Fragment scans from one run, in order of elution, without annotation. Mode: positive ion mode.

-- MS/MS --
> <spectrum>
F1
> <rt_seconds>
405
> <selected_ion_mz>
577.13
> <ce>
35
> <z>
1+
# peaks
221.12 : 80
237.79 : 7
238.79 : 4
265.22 : 4
266.94 : 16
281.16 : 65
298.95 : 8
318.01 : 8
354.37 : 10
355.02 : 57
401.14 : 14
405.22 : 7
415.15 : 100
432.96 : 4
468.79 : 6
473.56 : 4
489.19 : 74
501.17 : 4
513.26 : 13
513.92 : 5
514.93 : 3
531.00 : 4
531.70 : 4
535.71 : 5
541.01 : 14
558.36 : 45
559.09 : 25
559.75 : 9

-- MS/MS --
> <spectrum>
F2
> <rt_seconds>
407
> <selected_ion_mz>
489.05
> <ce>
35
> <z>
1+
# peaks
401.16 : 100
418.86 : 4
471.05 : 14

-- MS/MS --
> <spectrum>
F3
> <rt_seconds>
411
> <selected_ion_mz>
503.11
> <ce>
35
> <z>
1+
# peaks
221.13 : 6
265.01 : 4
281.15 : 100
298.90 : 6
341.11 : 13
415.15 : 28
485.03 : 3

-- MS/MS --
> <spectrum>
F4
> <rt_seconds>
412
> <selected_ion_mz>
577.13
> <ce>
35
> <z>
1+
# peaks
221.13 : 74
238.81 : 5
249.08 : 9
265.22 : 10
267.23 : 16
281.02 : 64
295.38 : 8
298.40 : 6
301.28 : 3
355.16 : 100
400.97 : 13
412.44 : 4
415.09 : 76
418.86 : 5
430.18 : 3
445.63 : 5
446.66 : 5
489.12 : 25
496.21 : 4
541.02 : 15
543.44 : 5
558.78 : 16
559.46 : 6
576.74 : 10

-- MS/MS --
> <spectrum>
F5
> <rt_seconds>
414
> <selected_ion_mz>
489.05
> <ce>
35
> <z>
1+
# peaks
400.59 : 10
401.21 : 100
470.82 : 5

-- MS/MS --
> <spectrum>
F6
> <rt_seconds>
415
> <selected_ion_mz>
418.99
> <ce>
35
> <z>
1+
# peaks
327.91 : 8
329.03 : 17
330.00 : 27
331.13 : 13
347.67 : 4
373.32 : 3
400.49 : 23
401.13 : 100
402.52 : 13
403.20 : 24

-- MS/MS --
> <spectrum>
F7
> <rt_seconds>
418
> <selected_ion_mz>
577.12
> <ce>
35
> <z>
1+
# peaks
166.12 : 3
207.08 : 7
221.09 : 87
238.43 : 8
249.15 : 4
264.89 : 8
267.00 : 8
267.65 : 4
281.11 : 77
298.87 : 3
326.89 : 5
355.11 : 100
357.13 : 7
401.02 : 4
405.02 : 3
415.12 : 57
418.07 : 4
447.10 : 5
481.95 : 5
485.20 : 4
487.33 : 4
488.89 : 19
489.52 : 5
510.70 : 3
519.15 : 3
532.90 : 4
558.82 : 20
576.73 : 5

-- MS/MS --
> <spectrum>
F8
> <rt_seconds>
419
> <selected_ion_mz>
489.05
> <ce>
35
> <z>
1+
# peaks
401.08 : 100
418.53 : 3
471.30 : 3

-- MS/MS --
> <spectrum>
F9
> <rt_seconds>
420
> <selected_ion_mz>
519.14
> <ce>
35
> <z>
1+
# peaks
221.38 : 8
281.09 : 100
298.65 : 3
341.20 : 6
355.60 : 4
415.18 : 10
482.70 : 4
500.10 : 5
501.25 : 10
503.07 : 59
509.85 : 3

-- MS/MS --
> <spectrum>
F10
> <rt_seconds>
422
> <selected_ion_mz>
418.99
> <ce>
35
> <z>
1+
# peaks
327.48 : 4
328.39 : 8
329.19 : 16
330.17 : 22
331.15 : 12
400.26 : 12
401.00 : 100
403.11 : 31

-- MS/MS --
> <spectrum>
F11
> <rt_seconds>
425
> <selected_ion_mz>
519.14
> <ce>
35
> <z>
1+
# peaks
221.12 : 6
265.11 : 5
281.17 : 100
297.62 : 4
298.52 : 10
340.86 : 3
415.19 : 3
475.14 : 5
483.08 : 8
501.03 : 29
501.95 : 3
502.68 : 14
503.28 : 33
519.00 : 7

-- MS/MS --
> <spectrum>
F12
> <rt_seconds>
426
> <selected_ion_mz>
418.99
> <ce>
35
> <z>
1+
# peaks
328.82 : 28
330.26 : 23
331.17 : 9
347.83 : 4
401.01 : 100
402.99 : 33
419.17 : 4

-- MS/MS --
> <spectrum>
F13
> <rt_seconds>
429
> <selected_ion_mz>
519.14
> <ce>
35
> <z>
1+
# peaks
281.16 : 100
298.10 : 3
298.85 : 7
392.93 : 5
415.07 : 9
445.67 : 5
456.74 : 4
473.73 : 3
475.13 : 3
477.00 : 4
482.70 : 4
491.11 : 3
497.19 : 4
500.27 : 3
500.95 : 14
502.06 : 5
503.20 : 31
507.58 : 6
510.03 : 5
518.82 : 4

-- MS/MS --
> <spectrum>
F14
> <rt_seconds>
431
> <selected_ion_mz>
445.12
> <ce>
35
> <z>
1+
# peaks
341.13 : 19
427.29 : 6
429.03 : 100

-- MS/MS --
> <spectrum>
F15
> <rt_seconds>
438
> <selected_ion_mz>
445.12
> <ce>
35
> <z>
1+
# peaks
341.17 : 19
426.00 : 4
426.88 : 10
429.08 : 100

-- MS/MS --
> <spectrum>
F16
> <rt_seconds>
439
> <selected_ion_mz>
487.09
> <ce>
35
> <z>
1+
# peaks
249.04 : 3
265.16 : 3
399.15 : 4
400.29 : 18
401.15 : 100
470.87 : 17
473.19 : 3

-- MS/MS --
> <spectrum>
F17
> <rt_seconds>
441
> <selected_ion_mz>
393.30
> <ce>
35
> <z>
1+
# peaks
259.22 : 10
281.22 : 12
282.19 : 3
308.47 : 3
323.19 : 4
335.22 : 3
352.30 : 7
366.20 : 3
370.15 : 4
372.76 : 4
374.48 : 35
375.13 : 100
380.06 : 4
383.42 : 8
384.37 : 4
393.33 : 19

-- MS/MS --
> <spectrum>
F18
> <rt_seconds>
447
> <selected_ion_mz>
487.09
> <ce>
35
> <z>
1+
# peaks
198.96 : 5
217.08 : 14
249.05 : 15
264.99 : 42
267.12 : 4
282.84 : 15
309.04 : 7
325.22 : 12
328.49 : 6
329.19 : 19
343.04 : 6
382.97 : 7
397.33 : 5
399.08 : 100
400.14 : 7
442.94 : 3
467.60 : 5
468.95 : 26
471.21 : 5
477.94 : 4
486.85 : 13

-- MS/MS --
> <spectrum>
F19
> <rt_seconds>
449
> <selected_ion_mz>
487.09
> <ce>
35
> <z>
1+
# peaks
199.01 : 4
217.14 : 19
248.94 : 13
265.12 : 37
281.33 : 4
282.96 : 15
309.12 : 5
325.01 : 11
328.51 : 4
329.15 : 25
343.02 : 6
346.85 : 3
383.16 : 6
397.24 : 14
399.15 : 100
400.17 : 3
415.29 : 4
468.90 : 43
478.03 : 3
486.97 : 9

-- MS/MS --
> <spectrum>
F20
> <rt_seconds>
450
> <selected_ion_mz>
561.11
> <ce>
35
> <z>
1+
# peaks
251.06 : 9
269.03 : 6
323.16 : 13
339.04 : 100
357.03 : 4
399.17 : 15
473.34 : 5
487.20 : 3
537.93 : 3
542.87 : 22
551.80 : 6

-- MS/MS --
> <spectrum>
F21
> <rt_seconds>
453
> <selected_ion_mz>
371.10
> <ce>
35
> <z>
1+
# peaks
129.13 : 3
147.00 : 4
258.92 : 6
282.14 : 4
353.08 : 12
355.08 : 100

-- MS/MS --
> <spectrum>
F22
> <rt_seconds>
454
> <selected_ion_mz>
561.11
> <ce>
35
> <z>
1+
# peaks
338.57 : 3
339.21 : 27
372.57 : 3
387.96 : 3
395.17 : 5
400.75 : 5
427.07 : 3
446.97 : 24
449.04 : 3
466.99 : 62
481.00 : 3
484.52 : 4
485.17 : 11
507.31 : 7
516.94 : 5
524.79 : 5
532.07 : 7
542.87 : 100
543.98 : 10
545.63 : 6
552.06 : 7
559.21 : 4
561.08 : 17

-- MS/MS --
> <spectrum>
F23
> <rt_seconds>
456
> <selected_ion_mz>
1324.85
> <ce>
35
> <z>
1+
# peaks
970.93 : 5
1042.98 : 4
1064.90 : 12
1136.78 : 23
1158.64 : 4
1209.50 : 4
1210.54 : 4
1230.10 : 16
1230.81 : 100
1247.22 : 3
1248.11 : 7
1248.97 : 20

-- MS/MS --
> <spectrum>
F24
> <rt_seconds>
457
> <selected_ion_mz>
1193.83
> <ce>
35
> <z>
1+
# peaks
723.16 : 4
837.11 : 13
912.12 : 7
941.54 : 9
943.54 : 5
964.28 : 25
965.04 : 13
984.67 : 6
986.14 : 11
992.54 : 5
994.51 : 12
1004.63 : 7
1023.73 : 20
1026.58 : 22
1059.15 : 20
1078.55 : 90
1079.28 : 51
1080.01 : 31
1098.16 : 79
1098.92 : 99
1099.74 : 100
1102.65 : 7
1117.45 : 20
1118.65 : 16
1146.69 : 8
1153.75 : 8
1156.69 : 7
1193.92 : 23

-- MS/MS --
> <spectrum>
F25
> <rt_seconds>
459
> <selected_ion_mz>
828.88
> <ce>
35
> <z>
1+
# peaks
639.35 : 4
640.58 : 7
658.84 : 8
662.46 : 6
680.79 : 4
693.94 : 3
695.97 : 9
696.89 : 10
697.94 : 9
700.44 : 6
713.76 : 33
715.01 : 35
732.09 : 6
733.19 : 15
734.26 : 45
735.08 : 100
751.45 : 13
752.51 : 20
753.46 : 18
757.34 : 3
770.44 : 5
774.87 : 4
778.47 : 6
791.86 : 10
809.81 : 49
810.75 : 67
811.85 : 23
828.79 : 11

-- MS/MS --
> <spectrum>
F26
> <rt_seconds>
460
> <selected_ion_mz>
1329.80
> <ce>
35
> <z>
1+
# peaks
950.87 : 9
1027.26 : 21
1040.70 : 8
1046.79 : 5
1049.01 : 8
1073.22 : 13
1100.88 : 22
1118.44 : 5
1120.51 : 48
1140.51 : 21
1142.01 : 12
1143.92 : 8
1146.61 : 11
1148.55 : 9
1159.33 : 5
1163.11 : 11
1163.78 : 11
1179.00 : 12
1197.32 : 5
1214.74 : 76
1215.56 : 6
1232.40 : 37
1234.84 : 100
1235.91 : 34
1252.62 : 16
1253.81 : 7
1288.76 : 6
1310.64 : 7

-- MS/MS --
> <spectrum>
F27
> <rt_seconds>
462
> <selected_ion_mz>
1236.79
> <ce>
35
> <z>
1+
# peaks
791.05 : 6
910.76 : 4
957.02 : 4
976.63 : 10
990.86 : 17
992.77 : 9
1048.53 : 12
1049.25 : 7
1066.69 : 4
1070.76 : 13
1086.77 : 37
1099.39 : 3
1103.68 : 4
1104.83 : 16
1122.74 : 14
1124.35 : 3
1139.38 : 5
1140.82 : 3
1141.57 : 11
1142.73 : 100
1160.71 : 10
1161.68 : 7
1171.23 : 3
1178.05 : 4
1181.57 : 3
1216.76 : 4

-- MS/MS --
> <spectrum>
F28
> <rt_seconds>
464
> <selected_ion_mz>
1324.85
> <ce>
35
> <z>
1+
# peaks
971.04 : 6
1064.80 : 21
1136.77 : 27
1158.88 : 4
1230.25 : 42
1230.88 : 100
1247.86 : 4
1248.54 : 14
1249.39 : 9

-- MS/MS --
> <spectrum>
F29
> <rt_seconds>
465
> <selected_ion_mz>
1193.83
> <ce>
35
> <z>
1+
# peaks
857.90 : 6
885.52 : 4
934.03 : 10
954.86 : 8
964.76 : 4
965.81 : 6
969.97 : 5
1004.90 : 5
1005.83 : 17
1027.94 : 10
1057.74 : 4
1061.08 : 17
1078.67 : 14
1079.77 : 23
1095.16 : 6
1098.86 : 100
1099.65 : 61
1118.09 : 6
1134.92 : 6
1158.82 : 8
1174.88 : 26

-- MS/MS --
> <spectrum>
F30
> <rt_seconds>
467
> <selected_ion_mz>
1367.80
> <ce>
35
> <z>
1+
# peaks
1106.86 : 8
1107.76 : 6
1139.08 : 6
1178.76 : 20
1179.52 : 4
1180.13 : 5
1196.69 : 3
1200.16 : 5
1252.77 : 10
1272.73 : 100
1273.60 : 20
1289.22 : 5
1290.48 : 7
1291.40 : 7
1292.09 : 4
1331.26 : 4
1348.64 : 3
1368.16 : 7

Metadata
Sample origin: Homo sapiens
MS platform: Thermo LTQ XL
Study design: In-gel proteomic characterization of pooled exercise-induced sweat to deepen coverage of the sweat protein content. Pooled sweat was separated on two SDS-PAGE gels with different loading (peptide-based vs protein-based), and gel slices were analysed.
Treatment: exercise on treadmill
Material: sweat
Fraction: gel slice L
Method: gel loaded with 2ug_Protein
Data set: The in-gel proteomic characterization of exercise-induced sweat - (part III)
